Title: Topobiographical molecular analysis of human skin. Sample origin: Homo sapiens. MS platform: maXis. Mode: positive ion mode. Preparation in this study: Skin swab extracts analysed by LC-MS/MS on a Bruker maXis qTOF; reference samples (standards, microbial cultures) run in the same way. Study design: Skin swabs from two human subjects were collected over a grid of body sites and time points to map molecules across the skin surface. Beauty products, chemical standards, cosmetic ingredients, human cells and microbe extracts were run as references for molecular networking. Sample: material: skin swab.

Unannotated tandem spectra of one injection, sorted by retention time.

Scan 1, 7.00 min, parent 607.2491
Peak m/z:
163.0742; 221.1143; 105.0327; 164.0773; 177.0873; 445.3713; 365.1324; 173.1268; 262.1139; 419.3308; 531.4075
relative abundance:
999; 212; 158; 113; 67; 66; 59; 47; 45; 40; 40

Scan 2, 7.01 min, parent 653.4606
Peak m/z:
337.1033; 653.4596; 338.1053; 133.0837; 313.1611; 365.1384; 644.9487; 221.1351; 311.2537; 261.1106; 387.2332; 339.1061; 366.1314; 94.0666
relative abundance:
999; 663; 245; 113; 113; 108; 93; 85; 76; 69; 69; 65; 65; 63

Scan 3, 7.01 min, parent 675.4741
Peak m/z:
365.1341; 337.1025; 675.4680; 366.1314; 673.3427; 343.1466; 363.1866; 668.4802; 127.1145; 423.3210; 673.5428; 273.1228; 190.0853; 295.0512
relative abundance:
999; 700; 301; 154; 126; 96; 76; 73; 71; 71; 71; 67; 62; 62

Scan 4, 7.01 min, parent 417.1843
Peak m/z:
417.1872; 401.2162; 402.2168; 177.0905; 201.1061; 273.1643; 415.2810; 106.0390; 99.0538; 189.0396; 109.1031; 214.1248; 220.1215; 221.0369
relative abundance:
999; 340; 131; 127; 54; 48; 46; 34; 33; 31; 30; 30; 30; 30

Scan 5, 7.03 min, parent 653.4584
Peak m/z:
337.1038; 365.1337; 201.1109; 338.1075; 339.1102; 653.4511; 328.1935; 273.1715; 645.8632; 402.2116; 545.8076; 419.2252; 570.4385; 298.2713
relative abundance:
999; 396; 226; 217; 206; 145; 142; 133; 106; 102; 86; 79; 77; 75

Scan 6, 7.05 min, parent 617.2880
Peak m/z:
617.2921; 615.4185; 614.3890; 105.0322; 601.3271; 614.8822; 177.0900; 201.1164; 601.3928; 202.1184; 377.1865; 147.0552; 215.1880; 111.0430
relative abundance:
999; 147; 66; 63; 56; 51; 47; 36; 35; 33; 31; 30; 27; 25

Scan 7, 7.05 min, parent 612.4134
Peak m/z:
395.3666; 177.0865; 612.4143; 273.1675; 595.3080; 609.4401; 609.9398; 377.1953; 401.2116; 201.1122; 396.3677; 610.4440; 105.0315; 601.4274
relative abundance:
999; 956; 890; 780; 572; 526; 516; 473; 440; 433; 245; 241; 235; 222

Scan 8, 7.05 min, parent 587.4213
Peak m/z:
587.4233; 578.9066; 579.4084; 579.9221; 581.8867; 375.2005; 213.1629; 133.0844; 177.1096; 581.3940; 522.2167; 584.4659; 582.9183; 473.3057
relative abundance:
999; 216; 132; 115; 82; 76; 74; 71; 59; 58; 54; 48; 44; 43

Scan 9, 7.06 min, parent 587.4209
Peak m/z:
587.4227; 578.9149; 581.3946; 133.0845; 177.1142; 285.2769; 331.1698; 579.4105; 102.0662; 261.1073; 579.9100; 241.1348; 334.2777; 551.4017
relative abundance:
999; 194; 169; 142; 109; 93; 78; 76; 62; 62; 62; 60; 60; 58

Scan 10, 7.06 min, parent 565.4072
Peak m/z:
565.4090; 556.8936; 557.3996; 559.3757; 557.9039; 177.1096; 102.0642; 133.0848; 560.3799; 146.0983; 111.0430; 135.1140; 427.3004; 555.7692
relative abundance:
999; 149; 149; 142; 127; 102; 94; 77; 58; 47; 46; 46; 46; 44

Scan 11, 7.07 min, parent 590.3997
Peak m/z:
590.4068; 587.9191; 587.4255; 588.4241; 177.1019; 579.4243; 251.1234; 365.1306; 133.0849; 337.0924; 412.3669; 578.9011; 273.1631; 581.8900
relative abundance:
999; 911; 863; 456; 206; 202; 193; 188; 180; 175; 171; 171; 162; 153

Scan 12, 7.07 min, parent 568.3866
Peak m/z:
565.4094; 568.3885; 565.9139; 566.4109; 556.8989; 559.3684; 557.4040; 265.1635; 560.3734; 559.8680; 133.0851; 289.1557; 124.0810; 566.3307
relative abundance:
999; 984; 847; 592; 273; 268; 243; 167; 126; 101; 99; 96; 81; 81

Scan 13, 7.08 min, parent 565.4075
Peak m/z:
565.4076; 556.8965; 557.3982; 559.3716; 559.8766; 557.8931; 133.0853; 177.1057; 558.4018; 317.1318; 427.3004; 178.0990; 563.4803; 329.2996
relative abundance:
999; 306; 204; 100; 66; 49; 42; 38; 37; 37; 34; 32; 30; 27

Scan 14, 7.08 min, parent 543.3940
Peak m/z:
543.3946; 534.8831; 535.3851; 535.8918; 537.3587; 436.7810; 102.0659; 537.8590; 526.3824; 333.1833; 153.0878; 538.3630; 541.4365; 227.1224
relative abundance:
999; 335; 287; 113; 112; 75; 67; 66; 63; 58; 51; 47; 47; 46

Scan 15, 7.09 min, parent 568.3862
Peak m/z:
565.9137; 568.3885; 565.4097; 566.4115; 557.4008; 559.8716; 556.9091; 559.3711; 119.0840; 134.0846; 177.1124; 221.1301; 232.1179; 254.1346
relative abundance:
999; 924; 826; 786; 366; 297; 292; 257; 218; 193; 163; 143; 139; 133

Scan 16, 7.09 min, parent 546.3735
Peak m/z:
546.3774; 543.3976; 543.8973; 534.8812; 535.3844; 544.3990; 537.3605; 537.8649; 337.0999; 134.0892; 535.8903; 133.0832; 177.1111; 155.1016
relative abundance:
999; 993; 794; 383; 358; 342; 311; 209; 125; 117; 107; 104; 98; 88

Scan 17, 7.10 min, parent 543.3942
Peak m/z:
543.3956; 535.3827; 534.8848; 537.3603; 133.0842; 177.1084; 384.7380; 436.7764; 535.8853; 526.3756; 541.3499; 361.2342; 131.0720; 421.2346
relative abundance:
999; 249; 212; 120; 115; 71; 67; 66; 64; 56; 55; 48; 46; 45

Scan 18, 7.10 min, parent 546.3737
Peak m/z:
546.3741; 543.3944; 543.8978; 535.3826; 534.8845; 537.3560; 544.3969; 133.0849; 535.8846; 245.1413; 544.2874; 178.1157; 201.1119; 436.7791
relative abundance:
999; 838; 834; 795; 598; 437; 397; 286; 254; 244; 204; 161; 161; 147

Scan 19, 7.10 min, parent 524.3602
Peak m/z:
521.2126; 522.2158; 524.3633; 521.8861; 521.3835; 522.3862; 513.3708; 177.0900; 515.3490; 512.8702; 513.8726; 178.0926; 515.8524; 105.0319
relative abundance:
999; 655; 272; 250; 233; 177; 162; 154; 139; 134; 84; 60; 57; 49

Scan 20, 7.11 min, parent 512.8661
Peak m/z:
177.0899; 499.2304; 105.0331; 377.1953; 512.8682; 178.0929; 123.0420; 133.0851; 500.2398; 111.0430; 243.1527; 414.7650
relative abundance:
999; 285; 258; 195; 145; 107; 101; 74; 68; 58; 46; 41

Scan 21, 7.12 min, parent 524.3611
Peak m/z:
521.2129; 522.2150; 521.8853; 524.3620; 521.3824; 512.8708; 515.3484; 522.3863; 515.8499; 513.3710; 177.0890; 513.8706; 178.0922; 417.2335
relative abundance:
999; 818; 279; 232; 220; 113; 96; 91; 88; 85; 54; 52; 46; 45

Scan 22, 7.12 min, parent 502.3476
Peak m/z:
177.0906; 499.3708; 490.8575; 502.3487; 499.8731; 493.3322; 493.8328; 491.3600; 178.0927; 105.0316; 491.8587; 500.3627; 377.1941; 393.2512
relative abundance:
999; 615; 608; 588; 452; 426; 385; 275; 236; 211; 198; 156; 129; 104

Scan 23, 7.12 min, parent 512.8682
Peak m/z:
177.0894; 377.1942; 499.2308; 105.0316; 512.8701; 123.0405; 178.0937; 106.0369
relative abundance:
999; 253; 196; 147; 87; 63; 54; 51

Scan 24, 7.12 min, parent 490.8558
Peak m/z:
490.8549; 133.0859; 392.7470; 384.7363; 384.2327; 473.2695; 276.1529; 489.1790; 395.2208; 243.1481; 468.8366; 221.1402; 285.2790; 489.3116
relative abundance:
999; 252; 215; 174; 166; 166; 163; 163; 159; 155; 152; 148; 141; 133

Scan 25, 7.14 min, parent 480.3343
Peak m/z:
468.8438; 471.3225; 469.3423; 480.3357; 477.8588; 477.3588; 471.8193; 133.0849; 469.8490; 371.2338; 188.0997; 177.1113; 472.3264; 470.3412
relative abundance:
999; 796; 768; 748; 538; 475; 432; 262; 233; 183; 156; 147; 133; 127

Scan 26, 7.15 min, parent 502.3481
Peak m/z:
177.0896; 178.0945; 502.3468; 499.3685; 491.3525; 490.8556; 500.3722; 105.0323; 493.3342; 202.1181; 201.1080; 133.0838; 482.3791; 377.1936
relative abundance:
999; 232; 179; 178; 164; 153; 130; 113; 87; 79; 77; 74; 71; 66

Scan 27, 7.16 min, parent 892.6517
Peak m/z:
892.6570; 875.6270; 267.1819; 876.6178; 877.6338; 889.5369; 873.5185; 878.6441; 301.2025; 527.8060; 446.7294; 457.8069; 133.0814; 182.9955
relative abundance:
999; 92; 25; 22; 22; 21; 19; 19; 17; 17; 16; 16; 16; 16

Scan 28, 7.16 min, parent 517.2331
Peak m/z:
177.0899; 517.2387; 105.0320; 178.0932; 499.2315; 377.1930; 201.1107; 457.1764; 273.1692; 129.0528; 500.2376
relative abundance:
999; 510; 198; 141; 119; 109; 102; 73; 49; 49; 49

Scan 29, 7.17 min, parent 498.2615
Peak m/z:
177.0898; 201.1103; 105.0320; 377.1939; 178.0925; 328.1857; 228.1323; 273.1682; 401.2156; 111.0422; 129.0542; 378.2000; 473.2739; 496.3832
relative abundance:
999; 192; 178; 178; 143; 121; 104; 75; 73; 67; 59; 52; 52; 48

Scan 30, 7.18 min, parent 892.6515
Peak m/z:
892.6584; 889.4658; 890.4623; 875.6382; 285.2824; 198.1482; 601.3180; 889.5370; 529.3098; 849.3550; 876.6501; 225.1048; 758.0543; 111.0424
relative abundance:
999; 106; 67; 58; 55; 53; 53; 53; 48; 46; 46; 44; 42; 41

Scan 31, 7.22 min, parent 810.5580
Peak m/z:
810.5643; 177.0898; 201.1117; 273.1658; 111.0434; 377.1945; 105.0328; 129.0525; 517.2404; 577.2930; 602.3266; 101.0559; 705.3621; 777.4136
relative abundance:
999; 471; 293; 281; 178; 178; 165; 151; 146; 142; 114; 112; 112; 107

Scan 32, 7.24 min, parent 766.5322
Peak m/z:
766.5363; 449.2946; 763.5888; 762.5845; 204.0095; 155.0844; 243.1289; 347.7293; 306.1955; 147.1493; 183.1248; 334.2234; 383.2965; 460.2567
relative abundance:
999; 122; 122; 63; 59; 57; 57; 57; 54; 52; 52; 52; 52; 52

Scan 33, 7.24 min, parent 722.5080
Peak m/z:
722.5090; 718.5495; 719.5546; 177.0909; 720.3018; 717.5668; 193.1153; 201.1064; 719.4654; 337.0974; 109.0990; 150.1014; 702.5340; 289.1187
relative abundance:
999; 84; 83; 55; 38; 34; 33; 33; 32; 30; 27; 26; 26; 25

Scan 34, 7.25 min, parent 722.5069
Peak m/z:
722.5091; 718.5546; 177.0896; 187.1527; 523.2896; 719.4146; 123.0764; 701.5276; 719.4897; 365.1360; 712.3940; 134.0892; 101.0584; 129.0546
relative abundance:
999; 98; 67; 29; 29; 29; 28; 28; 28; 27; 27; 26; 25; 25

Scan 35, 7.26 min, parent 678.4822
Peak m/z:
678.4825; 365.1348; 337.1035; 366.1383; 367.1398; 674.5322; 676.4946; 338.1045; 675.5321; 339.1080; 658.5092; 123.0808; 659.4689; 227.1229
relative abundance:
999; 666; 241; 178; 69; 65; 58; 55; 50; 49; 37; 33; 33; 30

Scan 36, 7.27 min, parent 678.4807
Peak m/z:
678.4839; 365.1333; 337.1031; 366.1384; 675.5428; 674.5270; 338.1085; 229.1469; 658.5029; 367.1434; 495.8258; 505.3584; 347.2325; 179.1193
relative abundance:
999; 787; 404; 234; 90; 85; 82; 62; 44; 43; 39; 37; 35; 32

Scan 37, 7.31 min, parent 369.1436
Peak m/z:
369.1444; 105.0326; 177.0898; 275.0804; 257.0663; 366.1367; 178.9986; 185.0125; 239.0580; 203.0152; 95.0486; 151.0078; 197.0124; 258.0770
relative abundance:
999; 270; 167; 79; 68; 42; 39; 35; 33; 32; 31; 31; 23; 20

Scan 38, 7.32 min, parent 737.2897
Peak m/z:
737.2935; 177.0868; 735.4860; 733.4420; 421.2086; 161.1288; 343.0661; 369.0793; 715.4644; 155.0992; 730.2709; 93.0684; 135.1156; 142.1305
relative abundance:
999; 38; 31; 29; 26; 24; 23; 23; 22; 21; 20; 19; 19; 19

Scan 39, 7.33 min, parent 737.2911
Peak m/z:
737.2951; 735.4823; 734.4957; 111.0418; 377.1924; 734.4565; 369.1441; 441.3376; 193.1510; 531.8148; 718.6210; 349.1652; 352.0690; 471.2445
relative abundance:
999; 50; 41; 38; 33; 33; 32; 30; 29; 29; 28; 27; 27; 27

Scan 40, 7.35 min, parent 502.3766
Peak m/z:
502.3783; 177.0883; 178.0928; 105.0316; 377.1930; 179.0993; 482.3902; 483.3925; 398.3173; 445.7844; 106.0330; 499.3023; 378.2039; 365.7104
relative abundance:
999; 302; 135; 92; 51; 37; 34; 30; 27; 27; 26; 25; 24; 22

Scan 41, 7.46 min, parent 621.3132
Peak m/z:
621.3144; 618.2958; 619.3003; 417.1908; 111.0415; 177.0884; 233.0763; 321.1085; 617.2784; 369.1576; 602.3154; 129.0595; 145.0847; 399.1866
relative abundance:
999; 911; 229; 157; 147; 147; 109; 88; 72; 61; 61; 55; 52; 52

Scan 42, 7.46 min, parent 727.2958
Peak m/z:
337.1030; 338.1071; 723.3223; 724.3246; 339.1083; 725.3298; 335.1869
relative abundance:
999; 191; 168; 113; 49; 42; 41

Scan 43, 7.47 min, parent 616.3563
Peak m/z:
377.1937; 177.0904; 378.1991; 105.0345; 601.3217; 137.0373; 599.3315; 123.0424; 265.0788; 337.1337; 379.1915; 275.1734; 321.1151; 183.1084
relative abundance:
999; 810; 324; 290; 279; 146; 121; 115; 115; 107; 104; 98; 96; 93

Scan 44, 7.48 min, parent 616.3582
Peak m/z:
377.1929; 177.0894; 378.1992; 105.0326; 201.1117; 178.0924; 265.0792; 601.3173; 402.2222; 599.3330; 459.1786; 401.2139; 129.0516; 405.2394
relative abundance:
999; 680; 464; 212; 196; 189; 189; 152; 150; 137; 130; 127; 123; 114

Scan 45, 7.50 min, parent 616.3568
Peak m/z:
177.0894; 377.1930; 201.1100; 105.0314; 378.1966; 257.0675; 111.0431; 178.0924; 273.1663; 548.7873; 275.0770; 123.0433; 401.2151; 473.2746
relative abundance:
999; 813; 381; 335; 276; 261; 255; 178; 155; 130; 114; 103; 103; 98

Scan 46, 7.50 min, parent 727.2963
Peak m/z:
337.1032; 723.3228; 338.1068; 724.3228; 119.0466; 191.1036; 339.1096; 391.2209; 251.0478; 707.4433; 257.1707; 434.0753; 124.0466; 145.0992
relative abundance:
999; 194; 183; 87; 67; 60; 59; 54; 50; 47; 43; 43; 42; 42

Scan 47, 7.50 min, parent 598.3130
Peak m/z:
177.0897; 377.1940; 201.1110; 273.1670; 401.2149; 378.1959; 328.1856; 111.0436; 105.0325; 129.0524; 178.0933; 183.1005; 595.3767; 328.6893
relative abundance:
999; 560; 534; 324; 257; 233; 193; 177; 165; 150; 137; 116; 111; 110

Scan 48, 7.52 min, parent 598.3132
Peak m/z:
177.0903; 201.1111; 377.1934; 273.1672; 401.2154; 105.0316; 595.3804; 111.0414; 378.1959; 178.0919; 402.2234; 596.3895; 328.6877; 255.1606
relative abundance:
999; 732; 588; 382; 294; 283; 245; 226; 226; 186; 183; 142; 128; 126

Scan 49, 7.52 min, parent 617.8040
Peak m/z:
377.1936; 177.0900; 599.3316; 600.3373; 201.1111; 399.1771; 105.0314; 111.0427; 378.1981; 401.2169; 273.1671; 481.1580; 178.0930; 601.3339
relative abundance:
999; 848; 598; 350; 320; 256; 253; 248; 223; 180; 175; 175; 157; 155

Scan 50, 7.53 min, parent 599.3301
Peak m/z:
377.1945; 177.0888; 111.0416; 273.1701; 596.3887; 597.3433; 105.0323; 401.2209; 523.4056; 597.3862; 265.0823; 328.1860; 428.2345; 106.0349
relative abundance:
999; 437; 311; 244; 232; 205; 169; 165; 153; 150; 145; 145; 145; 142

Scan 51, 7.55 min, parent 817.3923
Peak m/z:
817.3975; 177.0878; 441.2113; 129.0519; 201.1139; 111.0412; 105.0369; 599.2764; 695.3673; 495.2568; 545.2367; 641.3050; 345.1263; 401.2140
relative abundance:
999; 148; 66; 62; 62; 60; 57; 54; 52; 46; 45; 45; 42; 42

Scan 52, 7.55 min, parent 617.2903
Peak m/z:
617.2916; 377.1941; 177.0901; 540.4415; 601.3163; 105.0322; 378.1931; 111.0440; 401.2166; 473.2734; 602.3379; 201.1058; 129.0534; 379.1878
relative abundance:
999; 211; 122; 73; 59; 57; 43; 34; 29; 29; 29; 29; 28; 26

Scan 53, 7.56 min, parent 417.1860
Peak m/z:
417.1869; 401.2145; 402.2138; 414.1872; 143.0694; 177.0898; 415.2457; 403.2305; 178.0935; 105.0341; 120.0840; 278.0999; 381.2825; 414.3593
relative abundance:
999; 455; 81; 65; 45; 36; 35; 33; 32; 27; 27; 27; 27; 27

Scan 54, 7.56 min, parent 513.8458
Peak m/z:
177.0889; 105.0322; 499.2328; 377.1938; 178.0927; 500.2328; 123.0432; 513.8492; 378.1936
relative abundance:
999; 222; 220; 188; 91; 68; 60; 51; 50

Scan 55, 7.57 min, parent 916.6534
Peak m/z:
916.6596; 309.2785; 789.9815; 677.9796; 565.9635; 321.9257; 433.9406; 913.4774; 310.2770; 914.4811; 453.9427; 138.0893; 563.9664; 341.9288
relative abundance:
999; 596; 343; 221; 188; 168; 164; 153; 148; 148; 111; 106; 97; 87

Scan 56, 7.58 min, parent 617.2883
Peak m/z:
617.2927; 377.1942; 177.0904; 201.1116; 378.1981; 105.0315; 111.0434; 369.1364; 599.3344; 119.0839; 405.2357; 615.4356; 123.0424; 321.1082
relative abundance:
999; 139; 90; 75; 75; 72; 53; 43; 36; 33; 27; 26; 23; 23

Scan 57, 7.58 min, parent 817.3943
Peak m/z:
817.3966; 177.0897; 545.2401; 201.1122; 111.0424; 495.2503; 255.1563; 721.5131; 641.3016; 815.4004; 796.4507; 642.3248; 178.0920; 202.1159
relative abundance:
999; 95; 60; 54; 41; 36; 34; 34; 32; 32; 32; 28; 26; 26

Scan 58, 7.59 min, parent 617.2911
Peak m/z:
617.2911; 177.0889; 377.1951; 601.3130; 105.0331; 378.2007; 615.4343; 602.3206; 101.0590; 129.0178; 328.1807; 202.1097; 111.0432; 201.1099
relative abundance:
999; 220; 174; 104; 81; 60; 49; 46; 39; 39; 38; 37; 34; 33

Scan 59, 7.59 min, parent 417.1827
Peak m/z:
417.1870; 401.2144; 402.2145; 177.0870; 381.3133; 414.1949; 341.3410; 257.1483; 161.1288; 204.0917; 247.1692; 121.0993; 185.1272; 199.1206
relative abundance:
999; 277; 86; 48; 34; 34; 33; 32; 31; 31; 30; 27; 27; 27

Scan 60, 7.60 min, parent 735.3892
Peak m/z:
735.3979; 615.4426; 695.5139; 105.0320; 317.8827; 616.4531; 329.3107; 574.4684; 635.4698; 133.1056; 328.3356; 133.0803; 634.4652; 107.0754
relative abundance:
999; 306; 139; 111; 111; 108; 104; 97; 97; 90; 90; 87; 87; 84

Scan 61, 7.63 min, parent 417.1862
Peak m/z:
417.1871; 401.2146; 402.2250; 201.1084; 177.0890; 403.2117; 397.4246; 105.0330; 399.3583; 112.0467; 415.4110; 399.3163; 396.4103; 161.1339
relative abundance:
999; 191; 36; 24; 20; 18; 17; 17; 16; 14; 13; 13; 12; 11

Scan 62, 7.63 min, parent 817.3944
Peak m/z:
817.3973; 177.0888; 721.5027; 813.4504; 545.2383; 441.2094; 105.0337; 201.1117; 111.0432; 123.0423; 599.2825; 178.0905; 205.0837; 345.1239
relative abundance:
999; 68; 53; 53; 50; 46; 46; 43; 40; 38; 34; 27; 26; 26

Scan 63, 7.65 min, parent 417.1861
Peak m/z:
417.1868; 401.2160; 415.4358; 396.4148; 402.2210; 414.4272; 399.3257; 111.0408; 397.4222; 399.3578; 105.0306; 273.1555; 278.1001; 415.2881
relative abundance:
999; 185; 44; 43; 41; 32; 26; 24; 20; 19; 18; 15; 15; 15

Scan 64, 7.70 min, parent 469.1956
Peak m/z:
449.6653; 177.2014; 450.6737; 275.2492; 105.0995; 466.7015; 361.3208; 379.3486; 439.4407; 123.1205; 347.3629; 239.2999; 111.1121; 451.6739
relative abundance:
999; 983; 546; 459; 420; 355; 289; 289; 278; 267; 218; 213; 207; 207

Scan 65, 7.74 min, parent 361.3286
Peak m/z:
163.1771; 105.0986; 164.1809; 106.1041
relative abundance:
999; 324; 192; 57

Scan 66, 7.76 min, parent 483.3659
Peak m/z:
227.2705; 177.2271; 365.3753; 468.7141; 172.2123; 271.8771; 171.2050; 195.2413; 255.8426; 417.4675; 228.2691; 154.0918; 256.9858; 349.3826
relative abundance:
999; 313; 301; 301; 289; 289; 265; 265; 265; 265; 253; 241; 241; 241

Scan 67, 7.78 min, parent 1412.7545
Peak m/z:
201.2384; 401.4698; 377.4341; 177.2017; 255.3199; 273.3401; 183.2160; 402.4718; 378.4372; 601.6989; 577.6642; 383.4490; 111.1123; 473.5721
relative abundance:
999; 846; 640; 539; 422; 329; 237; 236; 230; 207; 179; 148; 122; 99

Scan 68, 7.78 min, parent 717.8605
Peak m/z:
177.2022; 377.4340; 378.4378; 178.2053; 201.2362; 401.4670; 715.8437; 105.0986; 716.3478; 273.3409; 600.6779; 399.4292; 709.8071; 183.2170
relative abundance:
999; 904; 199; 196; 173; 167; 161; 140; 127; 98; 83; 77; 74; 71

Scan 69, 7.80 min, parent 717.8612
Peak m/z:
177.2017; 377.4340; 378.4378; 105.0992; 178.2053; 255.3185; 714.8239; 201.2359; 111.1128; 699.7767; 577.6706; 715.8441; 505.5621; 469.4962
relative abundance:
999; 959; 361; 157; 112; 112; 79; 78; 69; 69; 67; 65; 61; 56

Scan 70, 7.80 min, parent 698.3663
Peak m/z:
177.2012; 377.4344; 577.6663; 378.4359; 328.3940; 201.2379; 178.2072; 105.0979; 123.1235; 183.2157; 601.6961; 428.5063; 111.1130; 578.6707
relative abundance:
999; 484; 152; 148; 134; 95; 90; 88; 63; 61; 61; 58; 56; 55

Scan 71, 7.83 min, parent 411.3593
Peak m/z:
177.2024; 105.1000; 201.2376; 251.2013; 396.6666; 178.2062; 273.3401; 377.4309; 252.2056; 107.1186; 145.1916; 378.4402; 273.1965; 270.8323
relative abundance:
999; 255; 168; 168; 164; 134; 132; 128; 106; 92; 84; 68; 58; 56

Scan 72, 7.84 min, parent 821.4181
Peak m/z:
818.9188; 817.9186; 617.6882; 599.6642; 177.2023; 105.0988; 681.6805; 495.5746; 546.5748; 618.6851; 600.6613; 241.2615; 178.2082; 223.2314
relative abundance:
999; 714; 382; 236; 199; 171; 140; 128; 110; 108; 104; 102; 90; 83

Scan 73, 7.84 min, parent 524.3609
Peak m/z:
521.5426; 522.5456; 227.2676
relative abundance:
999; 603; 51

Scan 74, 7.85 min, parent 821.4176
Peak m/z:
818.9192; 817.9190; 599.6576; 617.6857; 105.0986; 177.2034; 111.1120; 618.6965; 578.6769; 600.6601; 345.3492; 579.6777; 477.5498; 495.5684
relative abundance:
999; 757; 492; 317; 259; 250; 248; 179; 148; 140; 123; 121; 113; 102

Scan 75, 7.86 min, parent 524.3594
Peak m/z:
522.5485; 521.5433; 245.2946; 105.0994; 177.1994; 377.4342; 509.6970; 507.6753; 521.6199
relative abundance:
999; 869; 79; 78; 62; 54; 47; 43; 42

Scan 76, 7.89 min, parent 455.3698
Peak m/z:
199.2562; 413.4450; 453.6549; 177.2007; 233.2572; 179.1130; 226.2247; 183.2112; 173.8450; 328.8972; 450.8643; 88.9830; 177.2256; 178.2043
relative abundance:
999; 983; 683; 666; 450; 400; 400; 383; 366; 366; 366; 333; 333; 333

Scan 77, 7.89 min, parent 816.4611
Peak m/z:
577.6660; 177.2012; 578.6716; 111.1134; 201.2387; 377.4376; 799.9459; 800.9452; 105.0996; 599.6611; 617.6863; 178.2068; 255.3194; 273.3419
relative abundance:
999; 804; 431; 407; 387; 360; 338; 295; 275; 260; 240; 203; 193; 167

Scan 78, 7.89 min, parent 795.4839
Peak m/z:
177.2016; 577.6653; 377.4346; 201.2357; 129.1332; 105.0975; 401.4688; 777.8964; 709.8535; 451.5148; 601.7014; 523.6204; 378.4371; 184.1868
relative abundance:
999; 902; 847; 579; 510; 475; 441; 413; 351; 317; 303; 296; 269; 255

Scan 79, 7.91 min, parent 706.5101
Peak m/z:
365.3638; 366.3682; 105.1002; 673.8106; 703.9128; 367.3737; 703.0068; 601.7108; 251.3173; 129.1313; 542.7892; 412.6564; 469.6667; 602.7257
relative abundance:
999; 213; 121; 101; 76; 72; 68; 58; 56; 54; 54; 52; 52; 50

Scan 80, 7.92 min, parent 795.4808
Peak m/z:
177.2026; 377.4336; 577.6702; 777.9070; 273.3348; 111.1138; 184.1869; 601.6963; 105.0997; 578.6694; 401.4655; 201.2354; 473.5702; 255.3200
relative abundance:
999; 617; 455; 422; 406; 357; 349; 349; 341; 325; 317; 284; 276; 252

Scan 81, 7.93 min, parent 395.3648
Peak m/z:
177.2022; 201.2383; 105.1002; 178.2046; 105.1330; 143.1732; 145.1913; 149.1113; 273.3423; 106.1369; 157.2032; 252.2144; 91.1098; 267.2862
relative abundance:
999; 214; 210; 190; 155; 152; 128; 97; 97; 93; 93; 93; 89; 89

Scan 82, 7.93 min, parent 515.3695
Peak m/z:
177.2020; 377.4322; 178.2047; 105.0987; 513.5914; 123.1204
relative abundance:
999; 217; 168; 161; 117; 54

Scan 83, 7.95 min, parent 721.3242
Peak m/z:
177.1443; 105.0651; 377.3148; 178.1505; 378.3143; 123.0835; 719.7111; 717.5959; 713.0840; 179.1529; 599.4649; 719.7281; 111.0783; 579.4891
relative abundance:
999; 634; 276; 255; 233; 221; 144; 138; 132; 129; 112; 106; 103; 103

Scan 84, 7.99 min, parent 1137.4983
Peak m/z:
1137.5024; 177.0921; 576.7604; 291.1844; 589.4780; 817.3884; 105.0321; 625.3915; 961.3941; 1065.6486; 453.3473; 538.3365; 617.2938; 107.0467
relative abundance:
999; 73; 70; 68; 62; 62; 60; 57; 57; 57; 55; 52; 52; 49

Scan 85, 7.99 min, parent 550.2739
Peak m/z:
177.0894; 201.1131; 401.2220; 377.1873; 178.0939; 255.1641; 507.3055; 273.1664; 399.2189; 548.2442; 151.1213; 474.8556; 473.2742; 129.0504
relative abundance:
999; 260; 260; 197; 193; 155; 139; 130; 130; 126; 122; 113; 109; 105

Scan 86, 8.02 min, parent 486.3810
Peak m/z:
486.3836; 484.4019; 313.2747; 177.0903; 142.1234; 239.1278; 405.3502; 125.1051; 175.0713; 483.3457; 123.1227; 195.1040; 215.1180; 215.1371
relative abundance:
999; 100; 54; 44; 35; 32; 31; 27; 27; 27; 26; 26; 26; 25

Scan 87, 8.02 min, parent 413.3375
Peak m/z:
177.0904; 105.0323; 273.1657; 178.0934; 201.1086; 396.4168; 385.3445; 413.3404; 123.0411; 377.1948; 273.0287; 275.2701; 202.1100; 163.1454
relative abundance:
999; 245; 238; 194; 169; 165; 158; 136; 129; 127; 113; 102; 100; 96

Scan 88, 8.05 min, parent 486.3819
Peak m/z:
486.3778; 105.0313; 216.1193; 122.0815; 193.1262; 453.3568; 423.3723; 177.1371; 159.1146; 215.1232; 343.6887; 181.1205; 218.0703; 239.2477
relative abundance:
999; 569; 341; 329; 329; 316; 303; 291; 278; 278; 278; 265; 265; 265

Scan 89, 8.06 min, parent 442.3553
Peak m/z:
442.3565; 151.1114; 256.0655; 411.3216; 119.0839; 135.1183; 221.1461; 115.0507; 265.2583; 107.0816; 111.1142; 201.1626; 440.1939; 106.0697
relative abundance:
999; 155; 149; 149; 144; 144; 138; 132; 132; 127; 127; 121; 121; 116

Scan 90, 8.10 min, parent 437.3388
Peak m/z:
213.1958; 389.4063; 437.3445; 435.4124; 173.1806; 211.2141; 420.5119; 171.1704; 121.1048; 216.2081; 239.2226; 155.1284; 158.1665; 177.1493
relative abundance:
999; 929; 649; 631; 613; 613; 526; 473; 456; 456; 456; 438; 438; 438

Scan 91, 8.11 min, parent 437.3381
Peak m/z:
157.1509; 199.2088; 223.2141; 391.4685; 432.4036; 421.4843; 103.0672; 310.2162; 143.1292; 209.1599; 239.2298; 252.1285; 365.3944; 149.0713
relative abundance:
999; 974; 849; 749; 749; 724; 699; 699; 674; 674; 674; 674; 674; 649
